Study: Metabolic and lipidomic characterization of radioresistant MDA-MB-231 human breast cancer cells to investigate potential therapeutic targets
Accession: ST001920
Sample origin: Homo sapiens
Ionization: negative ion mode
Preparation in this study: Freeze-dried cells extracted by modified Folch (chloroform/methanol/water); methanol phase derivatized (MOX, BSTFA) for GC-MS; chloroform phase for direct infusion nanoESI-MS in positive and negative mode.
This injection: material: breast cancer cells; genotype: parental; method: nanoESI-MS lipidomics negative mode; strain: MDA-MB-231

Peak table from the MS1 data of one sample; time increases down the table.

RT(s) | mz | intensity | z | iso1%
21 | 575.2 | 2.2e3 | - | -
21 | 648.2 | 2.2e3 | - | -
21 | 1052.6 | 2.0e3 | - | -
21 | 550.0 | 3.9e3 | - | -
21 | 540.2 | 3.5e3 | - | -
21 | 774.5 | 2.8e3 | - | -
21 | 1013.2 | 2.7e3 | - | -
21 | 591.4 | 2.7e3 | - | -
21 | 641.1 | 2.6e3 | - | -
21 | 598.5 | 2.5e3 | - | -
21 | 804.5 | 2.5e3 | - | -
21 | 599.1 | 2.4e3 | - | -
21 | 643.9 | 2.3e3 | - | -
21 | 1090.1 | 2.2e3 | - | -
21 | 986.5 | 2.2e3 | - | -
21 | 746.8 | 2.2e3 | - | -
21 | 842.4 | 2.1e3 | - | -
21 | 592.3 | 4.9e3 | - | -
21 | 784.5 | 4.4e3 | - | -
21 | 556.6 | 3.3e3 | - | -
21 | 834.7 | 3.2e3 | - | -
21 | 775.6 | 3.2e3 | - | -
21 | 1042.5 | 2.8e3 | - | -
21 | 792.5 | 2.7e3 | - | -
21 | 846.3 | 2.3e3 | - | -
21 | 635.0 | 2.2e3 | - | -
22 | 1035.6 | 2.5e3 | - | -
22 | 1064.3 | 2.5e3 | - | -
22 | 1059.7 | 2.2e3 | - | -
22 | 1090.5 | 2.1e3 | - | -
22 | 566.9 | 4.0e3 | - | -
22 | 552.1 | 3.8e3 | - | -
22 | 598.2 | 3.6e3 | - | -
22 | 569.3 | 2.9e3 | - | -
22 | 1064.6 | 2.8e3 | - | -
22 | 777.6 | 2.4e3 | 1 | 65
22 | 1086.1 | 2.1e3 | - | -
22 | 805.4 | 3.3e3 | - | -
22 | 762.2 | 3.2e3 | - | -
22 | 601.1 | 2.3e3 | - | -
22 | 817.4 | 2.2e3 | - | -
22 | 577.6 | 4.0e3 | - | -
22 | 579.0 | 3.0e3 | - | -
22 | 749.6 | 2.8e3 | - | -
22 | 810.8 | 2.7e3 | - | -
22 | 656.1 | 2.3e3 | - | -
22 | 627.3 | 2.2e3 | - | -
22 | 609.6 | 5.0e3 | - | -
22 | 511.1 | 4.6e3 | - | -
22 | 612.9 | 3.9e3 | - | -
22 | 591.1 | 3.8e3 | - | -
22 | 630.8 | 3.5e3 | - | -
22 | 600.1 | 3.3e3 | - | -
22 | 510.1 | 2.9e3 | - | -
22 | 622.4 | 2.5e3 | - | -
22 | 1041.0 | 2.5e3 | - | -
22 | 1012.7 | 2.3e3 | 1 | 89
22 | 554.2 | 2.3e3 | - | -
22 | 567.9 | 4.7e3 | - | -
22 | 580.3 | 3.7e3 | - | -
22 | 791.4 | 2.6e3 | - | -
22 | 1038.5 | 2.1e3 | - | -
22 | 677.1 | 2.1e3 | - | -
22 | 589.6 | 3.2e3 | - | -
22 | 1065.8 | 3.0e3 | - | -
22 | 631.1 | 2.8e3 | - | -
22 | 791.4 | 2.8e3 | - | -
22 | 1061.7 | 2.3e3 | - | -
22 | 1053.6 | 2.3e3 | - | -
22 | 601.2 | 2.2e3 | - | -
22 | 716.5 | 2.1e3 | - | -
22 | 607.5 | 3.5e3 | - | -
22 | 774.7 | 2.9e3 | - | -
22 | 1062.8 | 2.5e3 | - | -
22 | 884.7 | 2.5e3 | - | -
22 | 866.5 | 2.5e3 | - | -
22 | 793.5 | 2.3e3 | 1 | 65
22 | 620.9 | 2.1e3 | - | -
23 | 1011.9 | 2.0e3 | - | -
23 | 1097.0 | 2.0e3 | - | -
23 | 559.7 | 4.3e3 | - | -
23 | 577.0 | 2.7e3 | - | -
23 | 583.2 | 4.9e3 | - | -
23 | 833.5 | 3.2e3 | - | -
23 | 550.7 | 2.3e3 | - | -
23 | 1026.7 | 2.3e3 | - | -
23 | 636.7 | 2.2e3 | - | -
23 | 897.5 | 2.1e3 | - | -
23 | 1066.5 | 2.8e3 | - | -
23 | 777.4 | 2.8e3 | - | -
23 | 624.7 | 2.2e3 | - | -
23 | 1036.8 | 2.1e3 | - | -
23 | 654.2 | 2.0e3 | - | -
23 | 758.4 | 4.2e3 | - | -
23 | 606.4 | 3.4e3 | - | -
23 | 631.8 | 2.8e3 | - | -
23 | 837.5 | 2.6e3 | - | -
23 | 831.4 | 2.4e3 | - | -
23 | 873.5 | 2.2e3 | 1 | 87
23 | 841.3 | 2.1e3 | - | -
23 | 911.6 | 2.1e3 | - | -
23 | 718.6 | 4.6e3 | - | -
23 | 861.5 | 4.3e3 | - | -
23 | 578.4 | 3.8e3 | - | -
23 | 552.3 | 3.3e3 | - | -
23 | 614.5 | 3.3e3 | - | -
23 | 557.7 | 3.2e3 | - | -
23 | 512.1 | 2.8e3 | - | -
23 | 744.7 | 2.7e3 | - | -
23 | 590.6 | 2.4e3 | - | -
23 | 1069.3 | 2.4e3 | - | -
23 | 721.5 | 2.3e3 | - | -
23 | 773.7 | 2.3e3 | - | -
23 | 1062.1 | 2.2e3 | - | -
23 | 592.8 | 2.1e3 | - | -
23 | 809.0 | 4.3e3 | - | -
23 | 580.2 | 3.9e3 | - | -
23 | 1040.6 | 3.7e3 | - | -
23 | 615.5 | 3.5e3 | - | -
23 | 551.3 | 3.0e3 | - | -
23 | 642.0 | 2.9e3 | - | -
23 | 630.3 | 2.7e3 | - | -
23 | 607.6 | 2.7e3 | - | -
23 | 840.4 | 2.2e3 | - | -
23 | 620.4 | 2.1e3 | - | -
23 | 814.6 | 2.1e3 | - | -
23 | 628.3 | 2.0e3 | - | -
24 | 581.0 | 3.5e3 | - | -
24 | 836.4 | 3.3e3 | - | -
24 | 599.9 | 3.2e3 | - | -
24 | 1039.5 | 2.1e3 | - | -
24 | 1061.3 | 2.0e3 | - | -
24 | 592.1 | 5.0e3 | - | -
24 | 1014.4 | 3.1e3 | - | -
24 | 606.7 | 2.8e3 | - | -
24 | 750.5 | 2.8e3 | - | -
24 | 533.0 | 2.6e3 | - | -
24 | 766.6 | 2.5e3 | - | -
24 | 913.5 | 2.4e3 | - | -
24 | 1041.2 | 2.3e3 | - | -
24 | 860.5 | 2.0e3 | - | -
24 | 818.6 | 5.3e3 | - | -
24 | 595.6 | 4.4e3 | - | -
24 | 576.0 | 3.8e3 | - | -
24 | 590.9 | 3.6e3 | - | -
24 | 1063.5 | 3.5e3 | - | -
24 | 597.8 | 3.5e3 | - | -
24 | 589.1 | 3.3e3 | - | -
24 | 746.6 | 2.9e3 | - | -
24 | 1065.7 | 2.8e3 | - | -
24 | 1039.0 | 2.7e3 | - | -
24 | 890.6 | 2.7e3 | 1 | 51
24 | 883.5 | 2.6e3 | - | -
24 | 605.9 | 2.5e3 | - | -
24 | 507.0 | 2.1e3 | - | -
24 | 539.2 | 5.3e3 | - | -
24 | 484.2 | 2.5e3 | - | -
24 | 1041.6 | 2.4e3 | - | -
24 | 618.1 | 3.7e3 | - | -
24 | 581.8 | 3.6e3 | - | -
24 | 1067.1 | 3.1e3 | - | -
24 | 816.5 | 2.9e3 | - | -
24 | 1062.5 | 2.7e3 | - | -
24 | 716.6 | 2.5e3 | - | -
24 | 1043.7 | 2.3e3 | - | -
24 | 831.2 | 2.2e3 | - | -
24 | 605.2 | 2.0e3 | - | -
24 | 577.6 | 3.9e3 | - | -
24 | 837.6 | 3.3e3 | - | -
24 | 634.3 | 2.9e3 | - | -
24 | 1064.5 | 2.5e3 | - | -
24 | 835.2 | 2.5e3 | - | -
24 | 778.5 | 2.1e3 | - | -
24 | 813.7 | 2.1e3 | - | -
24 | 748.6 | 5.4e3 | - | -
24 | 534.3 | 4.5e3 | - | -
24 | 606.6 | 3.9e3 | - | -
24 | 1038.5 | 2.9e3 | - | -
24 | 1015.6 | 2.0e3 | - | -
24 | 1036.4 | 2.0e3 | - | -
24 | 597.3 | 3.9e3 | - | -
24 | 552.1 | 3.9e3 | - | -
24 | 764.5 | 3.3e3 | - | -
24 | 1066.8 | 3.0e3 | - | -
24 | 883.7 | 2.9e3 | - | -
24 | 806.1 | 2.7e3 | - | -
24 | 1058.5 | 2.1e3 | - | -
24 | 871.5 | 2.1e3 | - | -
24 | 1060.7 | 2.0e3 | - | -
25 | 639.9 | 3.5e3 | - | -
25 | 511.5 | 3.2e3 | - | -
25 | 718.2 | 3.1e3 | - | -
25 | 746.7 | 2.7e3 | - | -
25 | 830.6 | 2.3e3 | - | -
25 | 1069.9 | 2.2e3 | - | -
25 | 601.2 | 2.0e3 | - | -
25 | 758.3 | 3.9e3 | - | -
25 | 614.1 | 3.8e3 | - | -
25 | 784.6 | 3.7e3 | - | -
25 | 836.5 | 3.6e3 | - | -
